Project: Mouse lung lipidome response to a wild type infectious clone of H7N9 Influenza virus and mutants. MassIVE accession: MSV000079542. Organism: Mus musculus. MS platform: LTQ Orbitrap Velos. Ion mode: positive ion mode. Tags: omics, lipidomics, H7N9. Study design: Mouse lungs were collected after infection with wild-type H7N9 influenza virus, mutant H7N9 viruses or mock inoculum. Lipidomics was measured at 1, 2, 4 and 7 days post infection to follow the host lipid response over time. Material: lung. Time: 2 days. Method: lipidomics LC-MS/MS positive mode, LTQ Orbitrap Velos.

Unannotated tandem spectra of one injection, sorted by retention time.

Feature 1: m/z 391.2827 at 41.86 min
373.3081=70;279.0973=1000;265.0945=20;261.0299=214;166.9454=209
148.9653=956;113.0355=332

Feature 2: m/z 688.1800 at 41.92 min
585.7759=61;584.9888=60;552.9605=62;463.5600=58;431.0882=73
373.1036=62;361.0235=124;360.0283=63;359.0312=87;357.0658=1000
356.0693=432;355.0685=764;343.0136=100;341.0176=73;301.0573=129
300.0571=68;299.0593=232;287.0042=161;286.0089=81;285.0076=321
283.0476=144;282.0543=69;281.0497=154;227.0398=60;225.0425=154
223.0620=268;184.0727=156;155.0099=77

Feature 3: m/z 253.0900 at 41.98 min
236.2722=79;235.2170=1000;217.2509=170;212.0849=51;211.0525=927
209.1276=40;207.2422=145;197.0601=126;195.0557=602;193.0764=198
189.2002=35;179.0991=73;177.2171=63;169.0748=106;151.1571=40
141.1126=23;125.1275=41;123.1257=43;121.1393=22

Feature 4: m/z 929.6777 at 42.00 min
913.5477=196;912.4830=385;911.3586=297;893.9921=292;872.6526=164
871.6906=318;870.7555=236;867.7432=153;863.6545=139;844.7238=358
842.8828=164;835.7422=152;828.6582=122;799.5845=162;786.2419=159
767.4423=197;754.5370=128;740.4071=152;725.7202=185;665.7150=239
625.1932=152;601.6128=144;577.6406=222;571.3285=171;483.3398=375
353.1810=182;287.0403=1000;189.0201=129

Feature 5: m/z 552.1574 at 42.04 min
534.9380=231;533.7198=44;507.4537=47;503.1198=214;239.2562=37
237.0625=1000

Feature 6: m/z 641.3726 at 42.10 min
624.6067=421;623.3848=1000;606.4543=94;596.4939=172;585.6840=136
583.3719=84;581.5532=169;578.5541=181;566.1306=77;560.6030=122
559.1707=150;529.3383=83;525.5845=123;517.5347=976;506.6033=83
498.3185=85;495.4843=211;483.4861=106;456.3845=278;449.0815=70
423.2215=68;420.4419=85;409.3680=93;339.2233=86;319.2871=68
311.2360=108;295.1743=67;194.9680=852

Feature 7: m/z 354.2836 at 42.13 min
337.3091=334;335.7624=20;267.0079=20;175.0759=708;103.0843=1000

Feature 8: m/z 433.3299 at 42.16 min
416.2844=24;415.4049=124;388.3784=39;377.1740=45;375.3147=25
373.3622=28;370.2670=35;345.1204=42;322.8868=271;321.9397=28
320.8872=424;318.8941=50;307.1671=271;293.2072=346;289.0988=983
279.2088=21;275.6939=45;275.0620=1000;239.0901=27;210.9590=39
209.0576=37;166.9795=22;148.9341=231;141.0619=644;127.0226=608
99.0688=160;85.0943=315

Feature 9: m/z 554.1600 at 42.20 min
537.2397=287;536.5883=285;535.2889=55;509.4744=150;508.5754=48
506.1990=28;505.1145=468;496.4731=29;491.5007=74;473.5565=32
313.3140=68;240.1935=24;239.0878=773;238.0566=414;237.0686=1000

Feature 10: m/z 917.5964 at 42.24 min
899.6730=545;881.5054=316;858.5868=163;854.6193=155;844.5861=134
832.7423=138;831.5405=320;801.4147=157;799.5834=1000;796.5812=170
772.6765=151;743.4604=142;742.5372=355;732.6355=176;726.7349=145
686.4835=314;652.5735=188;629.6622=501;612.5026=211;611.4935=241
576.4293=141;564.3220=424;471.4512=603;470.3411=772;469.3509=236
362.2393=354;287.0555=258;219.1514=346

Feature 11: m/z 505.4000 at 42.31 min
489.4910=109;488.3376=499;487.5013=1000;470.2778=59;469.3836=200
461.4268=74;460.3964=880;459.3715=70;447.3011=107;445.4821=173
442.2601=125;429.4126=99;423.3705=70;418.0197=80;417.1791=104
405.3883=71;399.2350=56;375.3312=72;371.3558=59;355.2207=84
353.4249=51;315.3103=62;311.1346=86;301.3125=51;283.0462=281
282.2452=141;281.0177=273;221.1478=52

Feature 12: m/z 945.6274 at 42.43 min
928.5435=50;927.6102=78;845.4871=35;826.6699=83;804.8273=29
799.6605=162;798.6135=51;787.6180=85;783.6447=110;769.5496=49
768.6093=30;767.6138=29;743.5179=61;725.6748=59;676.4941=31
630.6162=28;625.5220=39;624.4071=1000;580.5157=38;579.3540=48
564.3922=63;524.3765=31;410.2065=69;362.1829=257;346.1377=42
279.1704=194;261.0825=110;219.1041=178

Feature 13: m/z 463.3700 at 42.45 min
454.7834=29;446.7083=50;445.8897=1000;444.7439=47;427.4400=35
403.1329=54;351.2225=91;323.2657=108;322.2045=75;321.2323=30
309.1891=142;308.3127=100;307.2530=60;305.2032=320;304.2059=280
303.1097=99;295.0818=39;291.2099=351;290.1886=444;289.1947=183
157.1050=90;156.1863=230;155.0916=244;149.0369=30;142.1104=202
141.1058=327;100.1176=79;85.1031=146

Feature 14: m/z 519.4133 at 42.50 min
503.1248=308;502.3209=210;501.5330=1000;484.4402=104;483.4299=173
477.1462=72;474.3740=726;461.1963=100;456.3615=130;447.4814=105
443.3177=83;442.1217=72;438.3866=122;431.2173=76;430.2534=90
427.4261=73;416.2072=123;415.0034=109;389.4286=69;372.2339=70
319.0345=71;314.1255=140;313.2518=334;307.3041=83;255.0944=91
253.2570=71;181.8850=83;140.1554=85

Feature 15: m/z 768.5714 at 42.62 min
551.5014=1000;512.2444=25;511.2387=27;490.2588=21;489.2573=25
313.2727=162;239.2363=91;216.9843=34;199.9770=21;198.9736=364
184.0726=48;123.1165=27;109.1010=43;95.0854=45

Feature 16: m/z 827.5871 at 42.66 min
795.4609=21;794.4653=44;767.4819=34;644.4692=74;643.4683=30
324.2883=22;305.9791=27;279.2668=101;243.9948=95;203.1790=21
184.0724=225;146.9812=50;135.1163=26;133.1004=20;121.1007=35
119.0849=26;109.1008=32;102.0547=1000;97.0645=21;95.0853=37
93.0698=23;91.0539=23

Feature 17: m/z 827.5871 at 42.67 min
827.5845=200;809.5781=56;782.5848=259;781.6440=36;768.5681=134
767.5409=90;644.6427=23;642.6891=22;583.5740=1000;542.3172=288
496.3225=82;441.2870=34;361.2816=156;324.2951=299;269.1979=30

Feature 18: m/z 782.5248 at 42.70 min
782.5215=43;765.4574=30;764.5708=221;724.5619=20;723.5775=104
719.6660=23;701.6594=21;681.5791=204;670.5757=73;663.4688=41
641.5658=225;601.6620=55;597.5100=23;584.4883=23;583.5212=1000
565.4761=28;564.2938=36;509.5172=125;491.5223=31;467.4729=24
324.3895=28;184.0278=233

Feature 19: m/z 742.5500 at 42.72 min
729.6553=45;725.6086=198;724.6768=428;707.5052=50;706.6470=41
698.6285=65;697.4132=1000;684.5909=133;683.4514=861;679.6876=109
660.9424=45;653.7097=36;649.5358=179;645.6266=58;644.5884=118
616.4202=62;601.6062=924;599.6807=41;573.6820=58;564.5062=54
563.5354=106;559.5188=93;545.4093=162;511.4892=48;413.2976=56
409.3615=43;223.1341=44;184.0114=884

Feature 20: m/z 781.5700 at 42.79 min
764.4613=116;763.3981=815;723.6392=145;722.6057=190;721.5013=86
718.6801=57;707.3790=64;705.6019=39;700.6439=37;663.8667=33
651.5092=40;640.6754=101;627.5684=36;605.7202=38;598.5648=36
596.5157=53;591.5560=29;583.5569=53;551.6387=114;525.2694=74
503.2159=60;361.3947=96;341.3976=92;328.0353=31;269.1597=45
231.0868=97;184.9601=152;183.9811=1000

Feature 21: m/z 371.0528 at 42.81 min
355.0456=327;353.1710=261;352.2745=30;329.0150=1000;326.2156=34
325.2566=34;310.9421=87;294.9869=146;286.9636=29;269.0614=35
268.2894=34;259.1480=297;241.0704=97;237.1433=25;194.9868=251
161.1002=22;146.9550=62;129.0516=91

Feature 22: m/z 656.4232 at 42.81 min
555.3002=165;499.2376=1000;443.1754=179

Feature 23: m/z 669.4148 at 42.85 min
652.7162=117;651.5862=369;650.5963=172;624.4347=390;623.5324=114
613.3551=574;612.3669=105;611.4052=1000;606.5471=122;593.4476=167
588.5204=79;575.3480=92;571.5854=260;569.4017=84;564.1945=528
563.2627=82;545.5028=266;544.5211=232;522.2670=107;504.2071=159
494.4048=84;484.4800=323;483.8683=93;474.1069=96;473.1921=137
432.1139=132;431.1784=95;195.0774=135

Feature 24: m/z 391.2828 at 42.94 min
373.3053=71;328.2360=22;279.0770=1000;260.9348=203;166.9347=206
148.9466=980;113.0983=323

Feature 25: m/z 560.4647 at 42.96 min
543.4163=381;542.4980=582;525.2703=54;515.3756=150;502.4734=81
500.4475=50;497.3414=204;484.0457=98;479.4379=184;477.2036=36
476.4540=34;472.5274=40;466.3839=34;462.1805=52;461.3342=1000
458.3526=33;430.3105=67;420.0248=38;397.2565=44;372.2342=47
361.3246=105;360.1909=38;283.3437=35;193.0330=38;181.0757=52
173.1763=37;155.1648=41;123.1367=42

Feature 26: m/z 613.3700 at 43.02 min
557.3071=226;556.3036=48;501.2448=1000;500.2418=477;499.2396=56
445.1819=111;444.1787=81

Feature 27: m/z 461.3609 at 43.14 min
321.3016=190;307.1812=273;303.7418=22;303.0945=873;289.0663=1000
155.0669=500;148.9864=81;141.0786=586;113.0959=70;99.0958=272
83.1160=36

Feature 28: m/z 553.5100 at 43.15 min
298.2137=31;241.1555=171;240.1856=1000;239.2033=993;222.1677=109
221.1983=84;166.1916=27;165.1896=48;152.1444=40;151.0777=64
139.0875=42;138.0272=57;137.0594=95;126.0839=30;125.0818=53
124.0816=48;123.0783=120

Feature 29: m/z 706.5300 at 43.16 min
706.5271=30;186.0770=102;185.0762=225;184.0726=1000

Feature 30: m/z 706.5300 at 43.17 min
688.4901=25;185.9719=117;184.9879=303;183.9728=1000

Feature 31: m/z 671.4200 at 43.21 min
654.2719=242;653.5583=698;652.7175=102;641.5643=127;635.5433=78
626.5201=888;625.5739=134;613.4153=280;612.5131=1000;611.7087=235
608.5011=196;607.7874=95;597.3160=118;595.7203=118;573.6659=566
565.9266=108;564.2623=73;555.4662=83;551.5085=129;504.3747=85
482.2156=137;425.4950=85;415.3268=102;400.4752=73;385.3481=76
372.2021=152;307.7931=126;195.0477=169

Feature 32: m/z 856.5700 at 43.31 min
838.5854=82;769.4731=162;755.6362=26;671.5226=583;612.5779=32
288.0489=22;186.0153=85;184.9589=236;183.9646=1000

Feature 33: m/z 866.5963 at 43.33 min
849.8132=79;848.5048=479;834.4069=133;830.4839=106;821.4852=129
808.6342=247;807.6367=61;806.4266=108;803.3026=293;793.1318=68
785.7776=75;784.5905=69;768.6289=122;765.6217=341;726.4928=414
681.6200=1000;680.6445=62;655.2159=282;609.5270=548;596.3184=64
593.5848=197;591.5480=113;582.1630=75;581.1567=122;579.3357=110
516.4001=162;505.1935=89;257.9874=409

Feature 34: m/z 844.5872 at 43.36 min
770.2453=46;627.5309=118;508.0263=44;333.1267=39;264.2684=119
260.8866=46;260.1628=86;237.0626=61;233.1898=191;219.1735=200
198.9733=76;184.0723=1000;122.0807=231;110.0235=41;104.1080=43

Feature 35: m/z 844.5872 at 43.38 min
826.6598=189;812.6536=28;799.7745=32;785.5304=72;784.3132=144
781.4954=30;757.6049=30;752.5834=152;703.6558=48;661.1779=28
659.6860=792;627.6163=1000;626.4634=60;612.4329=60;605.5854=72
588.3589=26;551.5558=380;548.3547=26;536.3718=28;534.3149=58
520.5547=29;479.6857=38;394.2582=36;264.2800=69;260.2026=28
233.2723=109;219.1335=36;184.0980=39

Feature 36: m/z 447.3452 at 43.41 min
431.1114=27;307.1360=286;289.0772=1000;287.6868=24;149.0168=63
141.0718=605;99.0680=132;85.1189=135

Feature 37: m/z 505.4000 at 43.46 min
489.0850=70;488.4161=166;487.5052=1000;486.5930=96;483.0221=58
477.4649=82;469.6816=67;462.3145=64;461.2455=52;460.3734=677
459.6662=260;447.5342=67;446.9134=75;445.3229=267;442.4265=136
431.2854=113;429.4683=104;417.2873=72;402.8275=58;384.9689=58
299.0861=98;291.3113=81;283.0237=381;282.2198=82;281.0940=309
273.1844=63;196.1119=64;123.0790=67

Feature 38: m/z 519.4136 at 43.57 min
511.1864=88;503.2683=214;502.3913=256;501.4995=1000;500.5146=89
484.4883=70;474.4255=796;473.3861=71;459.3909=112;456.3749=245
445.4538=50;443.3506=66;420.4861=116;414.8571=156;411.4032=72
406.3221=78;392.3445=74;379.3990=56;375.3319=66;358.3430=54
313.2709=87;282.2126=55;281.1322=150;267.2079=72;265.2039=75
264.2890=59;255.1616=83;163.0802=108

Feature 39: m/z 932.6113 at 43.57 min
486.2072=23;305.0004=37;287.9923=167;286.9891=1000;268.9779=28

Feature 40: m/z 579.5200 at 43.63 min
579.5263=1000;561.4608=50;523.4437=26;521.2858=16;505.4702=78
504.6609=23;323.1803=73;322.2031=89;321.2746=36;267.1586=128
266.1813=288;265.2208=195;249.2297=26;248.1555=53;247.2067=36
241.1681=45;240.2139=121;239.1430=125;222.2813=17;221.1564=18
165.0529=28;163.1429=18;152.0950=19;151.1014=26;150.0699=16
149.0256=28;136.0918=19;135.0556=23

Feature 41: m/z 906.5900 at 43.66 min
889.8000=457;888.6682=694;871.9371=142;848.7520=1000;847.5632=190
846.7629=188;843.7273=172;835.7086=128;825.9100=285;819.6023=136
792.5658=152;767.5581=183;721.6095=166;720.8940=130;692.5680=132
651.6196=162;647.5964=246;646.4202=308;633.5913=131;627.6876=151
601.6832=255;599.7484=125;566.6782=170;429.1058=812;356.1551=127
355.1625=543;341.0324=323;286.9964=175

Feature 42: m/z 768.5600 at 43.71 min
551.5004=1000;313.2722=109;239.2356=41;184.0724=121

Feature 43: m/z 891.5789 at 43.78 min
874.6460=164;873.5839=880;859.6233=683;843.4603=298;831.5298=276
828.5685=421;809.5278=204;801.7286=169;799.6910=767;792.7897=216
755.6023=188;745.7253=167;743.7371=224;706.8364=437;701.5530=175
635.4020=163;633.7728=204;632.6010=187;631.7878=700;629.6912=220
628.6505=1000;627.7557=222;580.5569=210;578.6846=443;564.4281=439
470.4293=205;277.1549=270;219.1233=687

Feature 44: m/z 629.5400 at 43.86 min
611.6752=26;396.4070=22;344.2868=35;343.2918=546;342.3050=1000
341.3260=564;271.2509=32;270.2289=52;269.2032=43;203.2052=31

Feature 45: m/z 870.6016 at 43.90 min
852.6185=255;835.8629=31;825.5789=37;812.6517=96;811.7451=25
810.6942=137;810.0881=37;807.4592=42;772.6796=24;749.5161=31
685.6455=219;676.7163=21;671.6949=57;667.5231=31;658.8120=24
653.6082=311;652.7538=123;651.5782=37;626.5635=38;577.5670=1000
496.2696=24;288.9408=24;184.0992=116

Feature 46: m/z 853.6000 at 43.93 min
835.6782=24;808.4966=308;610.5016=20;609.5807=1000;568.3071=53
542.3118=217;522.3883=49;387.3746=51;361.2505=75;350.2917=164
324.3678=63

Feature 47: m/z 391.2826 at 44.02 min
373.1818=106;346.2675=33;279.0684=996;260.9785=226;166.9624=253
148.9536=1000;113.0585=327

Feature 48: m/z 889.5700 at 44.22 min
871.7678=111;871.1636=52;831.5416=67;829.5330=42;731.5211=25
704.6390=81;630.6339=27;629.5840=1000;628.5750=309;627.5316=189
610.6573=50;605.3357=32;565.4347=26;345.4023=22;344.2349=41
343.3350=48;342.3454=52

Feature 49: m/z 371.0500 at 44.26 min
355.0832=484;354.1453=41;353.1205=265;329.9014=21;329.0226=1000
326.3073=37;325.3345=30;313.1783=33;311.0043=94;295.0803=114
287.0538=22;269.0157=57;268.2357=33;259.1564=389;253.0092=24
241.1236=110;203.1698=35;195.0081=281;161.0213=23;147.0312=79
128.9953=114

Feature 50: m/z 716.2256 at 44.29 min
484.2747=40;484.2484=40;359.0287=167;355.0682=312;351.9425=46
341.0199=79;285.0085=95;281.0466=73;277.9587=46;269.9649=47
237.0788=206;223.0678=48;184.0725=1000;181.8528=48;149.8937=46
97.0254=45

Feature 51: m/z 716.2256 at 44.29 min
681.1328=554;667.0864=790;665.6854=51;651.1161=94;519.1634=57
503.1594=31;445.0821=457;429.7880=25;429.0528=1000;371.0585=294
355.0391=315;341.0487=46;297.0800=90;281.0023=78;223.0585=40
184.0133=78
